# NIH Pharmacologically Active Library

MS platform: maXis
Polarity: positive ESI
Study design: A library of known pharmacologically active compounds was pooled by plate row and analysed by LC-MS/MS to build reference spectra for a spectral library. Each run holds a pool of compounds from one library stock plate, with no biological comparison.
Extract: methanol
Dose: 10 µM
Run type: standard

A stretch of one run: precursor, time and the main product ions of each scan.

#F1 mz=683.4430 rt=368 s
m/z | intensità (%)
155.0617 | 97.7
184.1027 | 58.1
188.0621 | 94.2
212.8886 | 59.3
232.0040 | 63.9
259.1058 | 60.4
287.1509 | 60.4
316.1837 | 69.7
345.0968 | 66.3
347.1685 | 61.6
361.2087 | 60.4
405.1628 | 100.0
435.2000 | 62.8
496.2640 | 63.9
541.9057 | 65.1
597.3361 | 70.9
616.2428 | 66.3
637.5506 | 68.6

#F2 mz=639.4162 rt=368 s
m/z | intensità (%)
177.1068 | 30.9
200.1000 | 55.6
201.0668 | 44.4
216.0979 | 39.3
217.0527 | 32.0
227.1262 | 37.7
245.0764 | 29.8
284.9024 | 32.6
287.1482 | 32.0
301.1424 | 34.3
306.1743 | 33.2
361.1933 | 73.1
426.9684 | 29.2
514.2554 | 34.3
517.1934 | 31.5
553.3007 | 100.0
554.3094 | 38.2
556.7535 | 30.3

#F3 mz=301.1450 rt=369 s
m/z | intensità (%)
128.0644 | 44.0
143.0825 | 39.6
148.9189 | 37.9
170.1002 | 45.7
176.0912 | 35.4
176.9136 | 34.5
189.9420 | 35.4
196.1750 | 41.4
208.0867 | 44.0
210.0147 | 37.9
228.1038 | 35.4
240.9840 | 39.6
262.1326 | 37.1
267.0015 | 36.2
269.1163 | 38.8
281.0589 | 41.4
298.3441 | 54.3
299.3443 | 100.0

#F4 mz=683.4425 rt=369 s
m/z | intensità (%)
187.0952 | 5.0
259.1104 | 4.8
292.2391 | 4.8
354.8557 | 5.3
383.1354 | 6.3
403.2290 | 4.7
419.2245 | 4.9
439.2004 | 4.7
495.2715 | 7.5
544.1600 | 4.6
551.3134 | 11.7
551.3300 | 6.4
582.4261 | 4.8
607.3917 | 8.2
608.3945 | 6.2
612.3607 | 4.6
680.4470 | 7.2
683.4342 | 100.0

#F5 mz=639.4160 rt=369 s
m/z | intensità (%)
127.0349 | 38.0
135.9598 | 31.6
142.0630 | 31.0
171.0632 | 47.4
199.0861 | 37.4
213.1152 | 29.8
232.9600 | 32.2
243.1178 | 30.4
259.1155 | 40.4
271.1484 | 30.4
295.1042 | 32.2
301.1463 | 37.4
361.1763 | 49.1
417.0456 | 32.2
459.1332 | 35.1
513.4119 | 31.6
553.2995 | 100.0
554.3116 | 71.9

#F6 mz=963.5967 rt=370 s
m/z | intensità (%)
186.0560 | 16.1
252.0677 | 22.7
271.8824 | 13.2
283.1951 | 17.6
301.1225 | 14.6
301.1480 | 19.8
302.1445 | 12.8
303.1936 | 15.4
319.1423 | 16.1
405.1735 | 15.4
624.3525 | 16.1
643.3229 | 14.3
656.9130 | 15.7
680.2921 | 16.8
685.4285 | 100.0
686.4232 | 39.2
689.4802 | 13.9
699.2613 | 17.2

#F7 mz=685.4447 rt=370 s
m/z | intensità (%)
121.0962 | 8.5
199.0934 | 7.8
244.1240 | 7.8
256.9798 | 7.8
276.1258 | 8.1
283.2521 | 8.1
301.1421 | 9.1
340.3145 | 7.8
419.2312 | 8.9
419.7856 | 8.5
431.2730 | 9.1
482.7269 | 10.8
491.3094 | 9.3
549.4984 | 7.6
579.6580 | 7.6
683.0126 | 8.3
683.4327 | 54.8
685.4351 | 100.0

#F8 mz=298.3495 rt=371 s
m/z | intensità (%)
54.9270 | 57.8
107.0558 | 76.5
111.0693 | 65.6
127.0528 | 100.0
139.0052 | 53.1
145.1037 | 87.5
149.9091 | 71.9
169.0816 | 81.3
191.1151 | 67.2
198.1341 | 57.8
200.1141 | 54.7
234.8290 | 79.7
236.8892 | 53.1
238.1222 | 53.1
254.1893 | 64.1
281.0823 | 51.6
282.2849 | 67.2
296.1401 | 75.0

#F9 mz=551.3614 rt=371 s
m/z | intensità (%)
102.0196 | 5.2
154.0977 | 4.8
156.0632 | 4.8
156.0819 | 4.9
161.0251 | 5.3
244.1209 | 8.2
259.1259 | 4.6
281.0856 | 4.5
287.1529 | 4.2
320.9333 | 4.6
331.1683 | 4.7
334.9094 | 5.2
410.0034 | 4.6
433.4622 | 4.5
465.2463 | 13.9
466.2701 | 4.7
479.2642 | 6.6
551.3536 | 100.0

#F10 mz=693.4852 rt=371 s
m/z | intensità (%)
363.9641 | 49.4
464.0336 | 55.9
484.1185 | 58.0
494.6989 | 47.3
502.1148 | 61.3
515.3756 | 43.0
518.4073 | 57.0
525.2882 | 100.0
545.7769 | 50.5
577.7668 | 50.5
605.7004 | 43.0
609.3650 | 59.1
612.3411 | 44.1
635.7128 | 46.2
637.1790 | 45.1
647.8541 | 46.2
685.8737 | 47.3
691.4414 | 50.5

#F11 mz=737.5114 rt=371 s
m/z | intensità (%)
255.1008 | 16.9
276.1489 | 17.7
392.8571 | 19.0
398.8962 | 22.9
400.0259 | 19.5
415.2754 | 18.6
417.2083 | 21.6
433.2468 | 17.3
437.1830 | 14.7
449.3727 | 17.3
492.5719 | 16.0
494.8494 | 15.1
523.0900 | 19.9
553.3261 | 19.5
577.9151 | 19.5
628.5670 | 17.7
735.5244 | 18.6
737.5016 | 100.0

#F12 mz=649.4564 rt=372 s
m/z | intensità (%)
137.0551 | 69.3
230.1013 | 100.0
233.1911 | 86.6
250.1745 | 100.0
264.9082 | 96.2
304.1025 | 84.6
407.0710 | 90.4
421.8314 | 73.1
425.0135 | 92.3
482.2638 | 92.3
497.8605 | 76.9
514.3463 | 88.5
532.7393 | 71.2
533.8792 | 71.2
589.0837 | 80.8
601.2711 | 78.8
603.4546 | 73.1
636.3959 | 98.1

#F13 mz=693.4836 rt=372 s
m/z | intensità (%)
58.0380 | 80.3
99.1097 | 69.7
131.0388 | 72.7
167.1540 | 96.9
271.0923 | 68.1
301.1388 | 69.7
388.0594 | 60.6
401.4286 | 65.1
419.1867 | 100.0
423.2592 | 62.1
424.8741 | 69.7
457.1101 | 60.6
479.1437 | 62.1
526.2908 | 66.7
537.0109 | 63.6
630.8999 | 75.7
643.9647 | 69.7
644.6265 | 83.3

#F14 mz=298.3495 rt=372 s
m/z | intensità (%)
49.0624 | 19.2
53.9446 | 15.6
103.9242 | 25.1
132.9206 | 23.4
138.9607 | 19.8
144.9384 | 21.0
159.9838 | 27.5
173.8195 | 13.8
178.1708 | 19.8
196.1195 | 16.8
199.1357 | 32.9
246.0029 | 24.5
254.1133 | 24.0
265.1317 | 19.2
295.8023 | 14.4
298.3468 | 100.0

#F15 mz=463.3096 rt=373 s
m/z | intensità (%)
127.0327 | 22.8
134.0958 | 23.9
141.0496 | 22.8
156.0658 | 23.4
175.0944 | 26.9
199.0963 | 25.4
215.1191 | 25.9
242.8881 | 22.8
250.9725 | 23.9
281.1058 | 21.3
284.8691 | 24.9
336.7771 | 26.4
340.4212 | 26.4
377.1857 | 38.6
381.8465 | 24.4
388.2044 | 28.9
419.1826 | 23.4
463.3042 | 100.0

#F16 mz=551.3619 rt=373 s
m/z | intensità (%)
111.0380 | 9.1
127.0383 | 15.6
143.0399 | 4.3
156.0799 | 6.9
171.0621 | 11.4
199.0917 | 13.7
215.0874 | 5.4
243.1317 | 4.3
246.1041 | 7.0
259.1047 | 5.5
287.1471 | 8.7
303.1404 | 6.1
363.8280 | 4.2
425.2114 | 6.2
465.2426 | 20.0
466.2410 | 8.4
535.2233 | 5.0
551.3547 | 100.0

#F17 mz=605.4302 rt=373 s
m/z | intensità (%)
90.9758 | 4.7
174.1425 | 3.5
244.0871 | 4.1
286.8582 | 3.6
301.1391 | 4.7
315.1869 | 3.5
316.2002 | 6.7
317.2434 | 3.6
421.1821 | 4.0
437.2771 | 3.5
451.9719 | 3.6
523.2320 | 4.5
527.1409 | 4.3
532.2392 | 4.0
536.8961 | 4.7
545.3409 | 3.9
603.4698 | 3.5
605.4226 | 100.0

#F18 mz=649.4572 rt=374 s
m/z | intensità (%)
126.9970 | 10.3
197.0880 | 11.7
198.0784 | 10.9
226.9394 | 11.4
246.0126 | 17.0
303.1110 | 12.6
312.0889 | 12.3
331.1761 | 12.9
351.9902 | 11.7
371.1689 | 11.4
430.7324 | 14.7
484.9604 | 15.2
486.8602 | 13.8
505.5013 | 10.9
573.1414 | 11.4
574.6814 | 12.9
627.5057 | 13.5
649.4515 | 100.0

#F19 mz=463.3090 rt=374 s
m/z | intensità (%)
138.0240 | 63.8
186.0916 | 66.7
195.0036 | 65.2
199.0993 | 63.8
207.9980 | 56.5
214.9558 | 58.0
240.9628 | 62.3
248.9966 | 81.2
275.8253 | 78.3
276.9934 | 60.9
320.8233 | 91.3
337.1693 | 97.1
338.1705 | 60.9
377.1898 | 100.0
385.2810 | 87.0
428.4965 | 75.4
460.1581 | 66.7
461.2390 | 84.1

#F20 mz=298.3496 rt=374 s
m/z | intensità (%)
85.9888 | 14.3
115.0693 | 21.5
133.0608 | 12.3
156.0858 | 15.7
183.0954 | 17.7
185.1209 | 30.4
186.1133 | 13.3
194.9924 | 14.0
196.1169 | 30.0
198.1260 | 16.7
199.1302 | 18.1
210.1247 | 12.3
256.9037 | 13.6
266.9695 | 12.6
282.2619 | 16.0
289.1652 | 14.3
293.0534 | 17.4
298.3477 | 100.0

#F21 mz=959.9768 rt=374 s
m/z | intensità (%)
114.9668 | 40.0
298.3411 | 38.1
315.1907 | 36.2
351.8184 | 34.3
377.1632 | 32.4
386.2505 | 41.9
443.8340 | 36.2
484.9166 | 34.3
552.1525 | 35.2
605.4272 | 38.1
619.5390 | 32.4
662.2352 | 42.8
668.3339 | 39.0
679.7328 | 39.0
685.4377 | 100.0
686.5005 | 33.3
780.6899 | 41.9
933.6833 | 33.3

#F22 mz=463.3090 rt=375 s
m/z | intensità (%)
127.0486 | 7.8
142.0514 | 6.3
148.9386 | 8.0
155.9466 | 6.9
177.1734 | 6.4
199.0095 | 6.6
201.9176 | 6.6
215.1018 | 7.5
217.0913 | 8.1
298.9327 | 7.4
320.2745 | 8.3
336.9236 | 7.4
337.1648 | 9.7
339.2254 | 6.3
365.1289 | 6.4
377.1812 | 7.0
384.7070 | 6.9
463.3024 | 100.0

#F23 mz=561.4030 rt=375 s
m/z | intensità (%)
182.2159 | 3.1
224.9380 | 2.3
229.1033 | 2.4
253.1785 | 2.5
314.2056 | 2.6
337.0917 | 2.7
348.9832 | 2.5
350.8858 | 2.3
370.0960 | 2.3
371.3914 | 2.4
373.1348 | 2.3
393.2017 | 2.3
394.2121 | 2.9
402.7461 | 2.2
433.2020 | 2.8
507.3427 | 2.2
523.4369 | 2.7
561.3971 | 100.0

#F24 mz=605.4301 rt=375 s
m/z | intensità (%)
107.0704 | 89.5
148.0606 | 80.7
159.0664 | 77.2
169.0793 | 59.6
315.1916 | 61.4
331.0602 | 80.7
333.8582 | 71.9
375.1829 | 68.4
375.2330 | 75.4
384.0436 | 68.4
406.1724 | 64.9
422.7807 | 75.4
426.0733 | 64.9
478.9090 | 86.0
537.9620 | 68.4
544.5371 | 61.4
603.3428 | 68.4
603.3917 | 100.0

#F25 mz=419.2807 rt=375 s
m/z | intensità (%)
125.0331 | 10.3
133.0677 | 10.3
165.0073 | 9.6
171.0649 | 8.9
219.9629 | 10.5
233.0182 | 11.0
247.0626 | 11.0
254.0406 | 9.6
257.8360 | 12.3
293.1362 | 8.9
300.8456 | 8.7
336.3174 | 9.1
345.1641 | 10.3
347.1971 | 10.3
358.2311 | 9.6
373.2540 | 9.8
377.1671 | 9.6
419.2774 | 100.0

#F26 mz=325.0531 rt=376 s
m/z | intensità (%)
125.0153 | 11.4
164.0958 | 12.6
181.0713 | 16.0
182.0808 | 14.2
208.0842 | 11.2
209.0707 | 22.8
210.0783 | 75.6
211.0837 | 11.6
212.0784 | 10.6
227.0751 | 10.8
230.0258 | 17.0
245.0482 | 100.0
246.0537 | 11.0
247.0415 | 27.0
248.1368 | 10.8
263.0579 | 25.6
265.0453 | 11.0
285.2828 | 11.2

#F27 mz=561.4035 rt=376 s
m/z | intensità (%)
128.9557 | 5.8
176.8238 | 6.6
182.8988 | 4.7
185.0883 | 7.9
198.9532 | 4.9
231.2168 | 5.1
250.1787 | 5.5
278.1140 | 4.7
339.4085 | 4.9
342.2820 | 6.5
354.1628 | 6.0
387.2249 | 4.7
427.7261 | 5.1
493.4430 | 5.1
505.4210 | 5.0
526.5330 | 6.7
540.6378 | 5.0
561.3981 | 100.0

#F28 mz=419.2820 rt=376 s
m/z | intensità (%)
98.0171 | 100.0
128.0397 | 68.0
163.1410 | 52.6
171.0596 | 71.8
187.0022 | 47.4
194.0347 | 50.0
200.0974 | 78.2
206.0877 | 56.4
206.9573 | 51.3
247.1594 | 56.4
250.9474 | 56.4
293.1320 | 50.0
329.2987 | 51.3
331.2049 | 53.9
341.2517 | 46.2
343.1405 | 60.3
402.4902 | 50.0
417.1762 | 65.4

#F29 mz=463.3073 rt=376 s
m/z | intensità (%)
58.9452 | 74.7
152.1326 | 57.8
156.0783 | 63.4
193.9931 | 66.2
196.1502 | 52.1
216.0484 | 81.7
226.2861 | 69.0
241.9523 | 54.9
260.0811 | 69.0
294.2128 | 62.0
314.9926 | 62.0
318.8441 | 64.8
324.0611 | 69.0
332.9749 | 62.0
356.0919 | 50.7
375.2906 | 100.0
379.1136 | 60.6
383.1514 | 52.1

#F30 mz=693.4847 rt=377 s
m/z | intensità (%)
140.1364 | 60.6
198.0783 | 85.2
244.1523 | 65.5
257.1428 | 52.5
317.1476 | 67.2
326.9409 | 52.5
331.2339 | 65.5
350.9154 | 73.8
441.4344 | 59.0
454.7559 | 72.1
456.8720 | 63.9
478.6735 | 65.5
519.7773 | 75.4
528.9609 | 90.1
608.2264 | 57.4
680.3812 | 54.1
691.4545 | 100.0
691.6882 | 55.7

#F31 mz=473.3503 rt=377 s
m/z | intensità (%)
120.9497 | 5.7
123.1175 | 5.6
164.1518 | 5.4
165.1990 | 5.9
173.0385 | 5.2
224.8931 | 5.6
244.8868 | 4.9
255.0725 | 5.3
265.8128 | 5.6
284.1877 | 5.8
294.9028 | 10.6
295.9770 | 7.5
297.8774 | 5.9
305.1624 | 8.4
330.2349 | 5.4
374.0270 | 5.8
429.3907 | 5.7
473.3446 | 100.0

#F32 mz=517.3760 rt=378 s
m/z | intensità (%)
118.9530 | 12.1
151.9436 | 14.3
154.0855 | 9.6
160.9848 | 11.0
171.0674 | 11.8
178.8835 | 12.1
267.9099 | 11.0
276.1426 | 14.3
296.8611 | 9.3
300.9283 | 11.5
311.1436 | 9.3
349.1950 | 9.8
360.0376 | 12.1
415.7181 | 10.1
433.9462 | 13.8
461.2430 | 9.6
465.1925 | 14.9
517.3724 | 100.0

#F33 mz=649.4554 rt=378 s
m/z | intensità (%)
111.1197 | 7.0
132.1073 | 5.4
132.9850 | 4.5
133.0860 | 4.8
231.7498 | 7.0
263.9341 | 5.2
295.2071 | 4.5
320.0785 | 5.6
371.3336 | 5.7
458.7841 | 5.9
502.1599 | 4.7
526.8527 | 4.7
531.2521 | 4.8
544.6250 | 5.0
602.1306 | 6.0
630.3054 | 4.6
633.8983 | 5.1
649.4490 | 100.0

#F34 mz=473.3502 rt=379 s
m/z | intensità (%)
102.9183 | 51.7
115.9655 | 60.4
125.0620 | 51.7
134.0867 | 51.7
155.9938 | 75.9
159.1417 | 100.0
197.8263 | 72.4
228.1824 | 67.3
234.0431 | 93.1
238.1226 | 87.9
241.1018 | 87.9
251.0453 | 72.4
263.1297 | 62.1
269.0450 | 58.6
395.7111 | 53.5
401.0781 | 74.2
401.1498 | 55.2
471.3256 | 55.2

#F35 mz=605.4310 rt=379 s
m/z | intensità (%)
158.9585 | 48.3
200.1566 | 47.1
215.0842 | 55.2
231.9681 | 60.9
233.0181 | 52.9
245.0551 | 39.1
298.1279 | 49.4
299.8866 | 52.9
300.9698 | 52.9
303.2322 | 100.0
336.0874 | 40.2
371.3299 | 42.5
391.8445 | 52.9
410.2135 | 42.5
426.8376 | 43.7
436.3018 | 51.7
581.4860 | 64.4
602.0380 | 64.4

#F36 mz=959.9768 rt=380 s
m/z | intensità (%)
198.1512 | 19.6
294.1827 | 16.1
297.1018 | 16.1
298.3432 | 17.0
357.9523 | 17.0
381.8235 | 17.4
399.0279 | 17.8
493.1470 | 21.3
529.3273 | 20.0
660.5153 | 17.0
664.7369 | 17.8
685.4308 | 100.0
686.4387 | 80.0
686.7559 | 18.3
687.4463 | 20.0
689.4185 | 17.8
743.3785 | 23.5
756.4866 | 21.3

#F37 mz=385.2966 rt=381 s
m/z | intensità (%)
95.0816 | 53.3
102.0920 | 66.3
107.0867 | 47.8
129.0732 | 43.5
132.0798 | 50.0
167.1076 | 42.4
186.0913 | 72.9
201.1826 | 43.5
214.1712 | 44.6
217.0997 | 100.0
222.8857 | 52.2
226.9001 | 43.5
229.0397 | 42.4
248.1427 | 42.4
280.9989 | 46.7
298.0554 | 57.6
333.1816 | 59.8
367.2598 | 51.1

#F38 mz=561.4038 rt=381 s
m/z | intensità (%)
102.0679 | 8.2
114.9666 | 6.6
120.0036 | 7.7
163.8917 | 7.0
206.0704 | 6.7
247.0466 | 7.7
261.2151 | 6.1
293.1694 | 21.6
301.2215 | 5.7
307.9846 | 6.4
376.4054 | 5.8
399.4131 | 9.1
403.0610 | 7.2
435.4993 | 8.5
487.3206 | 8.3
538.2473 | 8.0
538.6122 | 5.7
561.3966 | 100.0

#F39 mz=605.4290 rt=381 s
m/z | intensità (%)
148.9262 | 62.5
174.9864 | 57.8
200.0916 | 67.2
208.9374 | 73.4
216.1799 | 62.5
221.1478 | 60.9
222.1553 | 100.0
265.1413 | 60.9
273.9144 | 87.5
293.1752 | 65.6
339.1626 | 81.3
366.2079 | 57.8
367.1759 | 89.1
406.0313 | 64.1
482.9981 | 60.9
537.1213 | 70.3
546.2979 | 57.8
602.0421 | 56.2

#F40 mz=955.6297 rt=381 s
m/z | intensità (%)
158.9632 | 17.5
216.1214 | 14.6
292.2324 | 16.8
293.1747 | 25.4
339.1707 | 16.8
343.8853 | 16.8
370.1644 | 16.4
370.8731 | 16.8
390.1203 | 16.4
461.2682 | 16.1
621.7247 | 15.7
655.3480 | 19.3
676.3785 | 15.4
685.4387 | 100.0
686.1709 | 15.0
686.4273 | 27.9
686.4850 | 17.9
687.4304 | 44.7

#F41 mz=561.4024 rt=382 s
m/z | intensità (%)
136.9921 | 19.1
204.9348 | 25.5
219.1750 | 19.1
244.8335 | 23.0
262.9356 | 18.1
270.9544 | 29.4
276.9333 | 21.6
318.9610 | 16.2
321.7325 | 19.6
322.2217 | 16.2
335.0988 | 23.5
337.2226 | 26.0
380.8124 | 18.6
383.1347 | 16.2
395.1880 | 21.6
398.4352 | 16.7
414.4727 | 27.0
561.3959 | 100.0

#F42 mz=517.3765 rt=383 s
m/z | intensità (%)
157.9061 | 11.8
167.0382 | 11.8
218.8983 | 13.5
228.8320 | 14.4
231.1017 | 10.9
235.1709 | 12.4
284.0634 | 12.4
296.1310 | 14.7
311.2909 | 11.5
349.0758 | 12.4
352.1616 | 11.2
354.8709 | 13.8
371.2068 | 11.5
405.7990 | 12.9
419.7736 | 11.5
479.3136 | 11.8
496.1877 | 10.9
517.3699 | 100.0

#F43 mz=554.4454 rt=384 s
m/z | intensità (%)
102.0902 | 24.9
105.0044 | 24.3
105.0737 | 23.8
115.0371 | 31.3
123.1163 | 29.7
132.9895 | 28.6
165.1196 | 26.5
175.9804 | 23.8
187.0837 | 26.0
249.9048 | 26.0
279.1205 | 27.0
283.2603 | 100.0
284.2633 | 70.3
301.1664 | 25.4
340.3173 | 77.3
341.3219 | 87.0
428.1747 | 29.2
534.3160 | 26.5

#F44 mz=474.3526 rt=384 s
m/z | intensità (%)
102.0921 | 93.5
120.9934 | 71.0
142.0346 | 93.5
150.9686 | 72.6
171.0101 | 95.2
172.1154 | 64.5
189.9201 | 67.7
241.8067 | 75.8
251.1964 | 67.7
359.0071 | 67.7
374.8972 | 77.4
395.1250 | 83.9
401.8314 | 71.0
404.2488 | 67.7
414.0719 | 75.8
420.0958 | 100.0
449.7569 | 88.7
471.3554 | 66.1

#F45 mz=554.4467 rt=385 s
m/z | intensità (%)
102.0920 | 26.0
123.1128 | 19.6
158.9531 | 26.5
161.1210 | 20.1
234.9540 | 22.5
283.2604 | 63.2
340.3212 | 100.0
341.3235 | 43.6
350.6688 | 26.0
366.3524 | 25.5
383.7074 | 22.1
428.8129 | 22.1
441.9733 | 25.5
447.6611 | 21.1
483.2559 | 21.6
507.2610 | 22.5
551.3459 | 21.6
552.2449 | 21.1

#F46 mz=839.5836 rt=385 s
m/z | intensità (%)
226.9539 | 34.1
240.1905 | 32.5
259.1026 | 30.2
289.2255 | 27.8
332.2085 | 35.7
371.1681 | 31.7
436.8832 | 27.0
439.2577 | 36.5
466.2226 | 29.4
479.8362 | 27.0
497.7667 | 27.8
524.8438 | 27.0
561.3323 | 27.0
644.7875 | 34.9
673.7719 | 54.8
686.4469 | 44.4
837.5626 | 34.1
839.5720 | 100.0

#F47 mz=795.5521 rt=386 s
m/z | intensità (%)
102.0276 | 10.8
127.0326 | 9.6
151.1153 | 15.4
202.1237 | 11.0
371.1528 | 11.8
401.8829 | 10.3
411.1848 | 10.5
412.8291 | 10.8
419.1658 | 9.1
439.1117 | 11.3
510.1879 | 10.0
550.4316 | 11.8
592.3434 | 9.1
594.7534 | 10.8
595.6905 | 10.8
685.4485 | 16.2
701.0306 | 12.3
795.5407 | 100.0

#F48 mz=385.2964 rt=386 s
m/z | intensità (%)
84.8958 | 15.0
116.1132 | 18.6
123.1196 | 19.6
171.0359 | 15.0
202.1322 | 16.4
210.1301 | 18.2
218.1713 | 17.1
233.9696 | 13.2
271.0887 | 14.6
273.1670 | 20.0
280.8286 | 13.6
284.7781 | 17.9
296.2060 | 15.4
313.3130 | 14.3
318.8933 | 16.1
338.6824 | 15.0
366.1010 | 13.6
385.2927 | 100.0

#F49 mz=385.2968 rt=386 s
m/z | intensità (%)
126.9542 | 10.7
138.0192 | 8.1
179.7870 | 8.3
189.0845 | 11.9
192.1125 | 11.4
197.0767 | 9.0
200.1452 | 7.6
205.0917 | 10.7
207.0259 | 9.8
209.0009 | 10.9
225.2006 | 8.8
232.9815 | 9.0
233.0696 | 12.4
269.2472 | 8.6
284.8255 | 11.7
309.1911 | 10.0
343.1957 | 10.0
385.2924 | 100.0

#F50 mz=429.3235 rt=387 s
m/z | intensità (%)
93.9555 | 8.1
127.0036 | 14.7
127.0440 | 11.2
135.0447 | 18.2
145.0942 | 15.4
204.0584 | 12.0
225.1259 | 20.5
237.0119 | 10.0
241.2283 | 17.0
281.0425 | 14.3
315.1692 | 10.8
326.1064 | 9.3
326.8509 | 18.9
342.2488 | 11.6
358.1329 | 15.8
371.1762 | 13.5
383.2012 | 8.9
429.3184 | 100.0

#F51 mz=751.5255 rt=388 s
m/z | intensità (%)
111.8996 | 8.1
219.1519 | 9.4
318.8479 | 8.3
333.0623 | 7.3
427.2697 | 8.3
468.3533 | 9.6
471.8444 | 9.8
499.4078 | 7.3
502.8831 | 7.9
638.3412 | 7.3
656.3226 | 7.3
685.4581 | 7.7
686.4478 | 8.8
709.3850 | 13.1
711.3712 | 17.1
712.3862 | 7.7
715.3007 | 7.9
751.5222 | 100.0

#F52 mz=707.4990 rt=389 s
m/z | intensità (%)
298.8949 | 2.1
309.2089 | 2.6
384.1373 | 2.4
390.8446 | 2.4
425.8556 | 2.2
439.1986 | 2.9
502.8295 | 2.3
503.3340 | 2.1
521.8489 | 2.8
550.6010 | 2.4
551.3210 | 2.2
604.8495 | 2.6
607.3787 | 3.5
608.3986 | 2.4
653.7807 | 2.5
664.4531 | 2.8
684.6870 | 2.6
707.4933 | 100.0

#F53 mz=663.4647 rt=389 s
m/z | intensità (%)
327.0737 | 10.9
363.1585 | 7.6
369.1280 | 4.9
383.1406 | 27.1
384.1400 | 5.2
391.3209 | 4.6
439.2019 | 32.3
440.1996 | 10.9
441.2103 | 7.9
445.3490 | 5.6
495.2657 | 37.0
496.2675 | 24.2
551.3336 | 16.9
552.3391 | 10.1
553.3450 | 5.5
586.1510 | 4.8
608.3887 | 7.6
663.4637 | 100.0

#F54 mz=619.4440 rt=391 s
m/z | intensità (%)
133.0790 | 2.7
157.0545 | 3.1
160.8056 | 2.9
216.0104 | 2.9
251.1871 | 2.5
290.1745 | 3.4
296.9572 | 2.7
375.9811 | 2.7
394.3265 | 3.1
395.4141 | 2.9
409.1660 | 2.6
498.4072 | 2.7
580.8190 | 2.9
612.5733 | 3.0
616.7725 | 2.9
617.1532 | 2.9
617.4153 | 3.0
619.4384 | 100.0

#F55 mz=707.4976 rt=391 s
m/z | intensità (%)
207.0661 | 52.0
312.9437 | 47.0
368.3483 | 44.0
371.2531 | 48.0
409.8864 | 39.0
411.1330 | 44.0
439.1986 | 66.0
479.7715 | 42.0
495.2542 | 80.0
515.8372 | 48.0
540.1890 | 43.0
551.3318 | 100.0
552.3406 | 51.0
607.3715 | 74.0
663.2443 | 40.0
671.3779 | 44.0
682.4438 | 46.0
690.9294 | 42.0

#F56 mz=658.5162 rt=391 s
m/z | intensità (%)
125.0976 | 42.0
133.0860 | 71.0
177.1089 | 83.0
233.1913 | 46.0
327.0721 | 50.0
351.2361 | 41.0
383.1393 | 71.0
425.7239 | 59.0
427.8579 | 45.0
440.9536 | 51.0
492.6829 | 41.0
495.2646 | 100.0
523.0587 | 41.0
543.0052 | 45.0
551.3242 | 71.0
607.3901 | 43.0
608.4228 | 44.0
655.3945 | 46.0

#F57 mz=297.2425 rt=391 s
m/z | intensità (%)
106.0759 | 100.0
116.9772 | 63.1
118.9964 | 56.2
140.0892 | 56.2
144.9337 | 64.9
158.9509 | 91.2
172.1051 | 66.7
174.9050 | 91.2
186.1268 | 52.6
210.1217 | 43.8
214.1249 | 42.1
224.1297 | 45.6
225.9180 | 71.9
283.1385 | 66.7
293.1589 | 40.4

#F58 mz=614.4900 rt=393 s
m/z | intensità (%)
57.0611 | 57.9
100.9210 | 43.1
133.0867 | 100.0
177.1228 | 54.9
207.9059 | 40.2
251.0797 | 45.1
283.2555 | 48.0
332.9652 | 39.2
334.9787 | 44.1
351.8926 | 45.1
357.1954 | 39.2
371.2297 | 39.2
422.2564 | 36.3
427.7175 | 41.2
437.2538 | 49.0
462.0166 | 42.2
490.1543 | 53.9
517.0805 | 40.2

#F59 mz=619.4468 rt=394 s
m/z | intensità (%)
117.0568 | 7.3
128.9535 | 9.1
129.8931 | 7.1
133.0653 | 6.8
146.9824 | 7.1
227.0862 | 7.1
235.9438 | 7.3
293.1623 | 8.1
306.1852 | 9.3
321.8614 | 6.6
361.1805 | 9.0
363.1562 | 8.1
392.2188 | 9.1
445.0757 | 6.8
536.3425 | 8.1
584.3546 | 7.4
617.3707 | 7.1
619.4393 | 100.0

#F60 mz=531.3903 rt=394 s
m/z | intensità (%)
116.9019 | 2.9
117.0870 | 3.4
165.0634 | 3.5
192.8416 | 2.8
216.8918 | 2.9
248.9368 | 2.7
277.1821 | 2.7
349.1848 | 3.7
368.0502 | 3.4
377.1630 | 3.2
384.8004 | 2.9
445.4789 | 3.9
498.4827 | 3.5
516.3345 | 3.3
518.3400 | 3.6
528.3293 | 3.3
529.4325 | 2.7
531.3875 | 100.0

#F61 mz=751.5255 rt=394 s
m/z | intensità (%)
191.1538 | 26.5
203.0674 | 29.4
227.0772 | 23.5
264.9148 | 31.8
269.0285 | 25.3
352.8680 | 24.1
372.8770 | 27.6
387.2203 | 34.1
389.0247 | 28.8
416.7535 | 25.3
487.9056 | 23.5
534.0771 | 26.5
694.3235 | 24.1
709.3719 | 48.2
710.3159 | 26.5
710.3822 | 60.0
711.3745 | 81.8
751.5243 | 100.0

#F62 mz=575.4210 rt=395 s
m/z | intensità (%)
110.1068 | 80.0
195.1066 | 89.1
196.1282 | 72.7
212.8456 | 72.7
214.8568 | 85.5
270.2447 | 72.7
275.8553 | 85.5
310.3090 | 89.1
339.3943 | 87.3
360.8165 | 70.9
370.6594 | 98.2
400.3056 | 69.1
409.8915 | 76.4
421.1824 | 81.8
462.2743 | 87.3
524.2390 | 100.0
547.2858 | 80.0
573.6613 | 87.3

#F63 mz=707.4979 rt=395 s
m/z | intensità (%)
68.0608 | 49.5
132.9897 | 66.0
178.9344 | 66.0
251.1812 | 52.7
336.0768 | 45.1
346.3264 | 49.5
380.1301 | 46.1
384.1648 | 44.0
439.2048 | 56.1
440.2078 | 44.0
457.4344 | 47.3
467.8412 | 62.6
495.2711 | 76.9
496.2773 | 44.0
506.6978 | 63.7
551.3110 | 75.8
608.3915 | 100.0
635.9553 | 46.1

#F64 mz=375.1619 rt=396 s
m/z | intensità (%)
111.0758 | 44.8
121.1031 | 43.8
142.0760 | 100.0
153.0794 | 47.6
156.9475 | 48.6
187.1059 | 32.4
189.0849 | 40.9
274.2115 | 38.1
285.1116 | 33.3
298.1042 | 30.5
309.2266 | 67.6
311.2809 | 42.8
313.2399 | 34.3
329.2306 | 37.1
332.1696 | 29.5
333.2514 | 33.3
356.2639 | 28.6
373.2235 | 34.3

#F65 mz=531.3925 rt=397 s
m/z | intensità (%)
132.9919 | 71.5
140.1459 | 71.5
184.8962 | 81.0
186.1215 | 60.4
203.1072 | 63.5
247.2817 | 65.1
250.1720 | 61.9
254.1327 | 71.5
279.1674 | 66.7
307.2033 | 81.0
312.0784 | 76.2
313.0214 | 66.7
349.1868 | 100.0
350.1741 | 77.8
354.8414 | 88.9
377.2406 | 71.5
466.1721 | 66.7
472.1428 | 82.5

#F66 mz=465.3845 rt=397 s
m/z | intensità (%)
65.9155 | 52.1
111.1219 | 39.4
133.0891 | 100.0
151.1156 | 64.9
197.0741 | 43.6
202.0223 | 35.1
222.9158 | 48.9
249.1568 | 52.1
281.0562 | 51.1
284.1745 | 36.2
300.0177 | 51.1
301.0667 | 48.9
302.0586 | 36.2
330.7887 | 39.4
365.1695 | 37.2
368.3527 | 56.4
403.2735 | 40.4
419.3135 | 42.6

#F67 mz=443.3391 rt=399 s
m/z | intensità (%)
115.9590 | 75.8
134.0912 | 87.9
145.0990 | 94.8
173.9901 | 75.8
200.8752 | 84.4
220.0276 | 81.0
236.0079 | 72.4
239.2448 | 94.8
277.0329 | 65.5
295.1557 | 67.2
309.1211 | 84.4
324.6524 | 84.4
325.1152 | 65.5
352.6671 | 100.0
353.6762 | 75.8
405.0777 | 74.1
420.0999 | 67.2
432.0921 | 69.0

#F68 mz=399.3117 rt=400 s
m/z | intensità (%)
102.0700 | 14.2
120.0757 | 9.4
121.1007 | 9.0
136.0806 | 9.9
171.1350 | 9.9
175.0155 | 8.4
178.1734 | 8.4
182.0169 | 7.8
214.1627 | 7.6
259.8628 | 8.4
267.1579 | 10.7
278.1903 | 12.1
284.7079 | 13.1
285.8913 | 10.3
309.0406 | 9.2
310.1297 | 9.0
313.2007 | 7.6
399.3066 | 100.0

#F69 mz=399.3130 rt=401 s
m/z | intensità (%)
98.9710 | 16.4
115.0050 | 11.3
171.1687 | 14.9
174.1317 | 21.1
184.8931 | 14.6
201.0132 | 20.4
208.0063 | 13.5
210.0407 | 10.5
248.9742 | 13.5
271.0920 | 13.1
277.9113 | 10.5
278.0838 | 9.8
280.0788 | 12.4
291.7392 | 9.8
300.1447 | 21.1
312.1305 | 13.5
390.1949 | 16.0
399.3081 | 100.0

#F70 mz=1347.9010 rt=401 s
m/z | intensità (%)
123.9447 | 5.1
133.9782 | 7.1
135.0099 | 5.0
213.1704 | 6.2
229.1722 | 4.9
354.3047 | 5.2
368.7947 | 6.5
445.3313 | 4.9
486.3192 | 6.2
589.9193 | 5.2
621.1539 | 5.2
667.7720 | 5.6
683.9340 | 5.6
685.4368 | 100.0
686.4351 | 56.4
687.4349 | 23.6
688.4468 | 8.1
715.3472 | 6.5

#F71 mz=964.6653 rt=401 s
m/z | intensità (%)
112.9714 | 17.2
188.8080 | 15.4
299.2132 | 20.7
300.2067 | 15.8
302.1330 | 18.2
362.8903 | 18.2
371.1529 | 15.8
408.3084 | 25.3
408.4814 | 17.9
418.7708 | 16.1
454.1613 | 15.4
461.2638 | 14.4
642.0212 | 15.1
685.4280 | 100.0
686.4310 | 71.6
687.4362 | 41.7
766.6630 | 15.4
876.3936 | 15.1

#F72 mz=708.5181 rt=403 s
m/z | intensità (%)
135.0079 | 35.1
147.1297 | 41.9
209.1133 | 27.0
229.0612 | 35.1
323.1734 | 25.0
347.1972 | 25.0
403.1976 | 26.3
424.0217 | 26.3
433.7905 | 25.0
439.2038 | 73.6
440.2083 | 45.3
453.2974 | 25.0
495.2632 | 52.1
496.2701 | 37.8
551.3295 | 100.0
607.3887 | 44.6
608.3880 | 25.7
669.4717 | 27.0

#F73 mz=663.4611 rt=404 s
m/z | intensità (%)
307.1115 | 8.9
308.1139 | 6.2
327.0777 | 29.8
328.0811 | 7.1
383.1398 | 61.6
384.1413 | 11.4
439.2030 | 82.8
440.2070 | 30.9
441.2125 | 10.0
475.7089 | 4.7
495.2652 | 100.0
496.2706 | 44.1
497.2642 | 7.9
551.3286 | 45.7
552.3389 | 22.8
607.3868 | 14.7
608.4033 | 8.7
636.2864 | 4.9

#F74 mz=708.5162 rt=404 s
m/z | intensità (%)
248.1056 | 19.8
274.1357 | 15.0
275.1945 | 13.7
312.3071 | 14.0
383.1437 | 21.0
439.2029 | 29.9
463.3875 | 18.5
495.2656 | 100.0
496.2681 | 21.7
513.2688 | 14.3
522.4722 | 14.0
550.1110 | 13.4
551.3221 | 18.8
551.3309 | 65.3
596.2314 | 15.3
608.3759 | 17.8
663.4655 | 33.4
663.5424 | 13.4
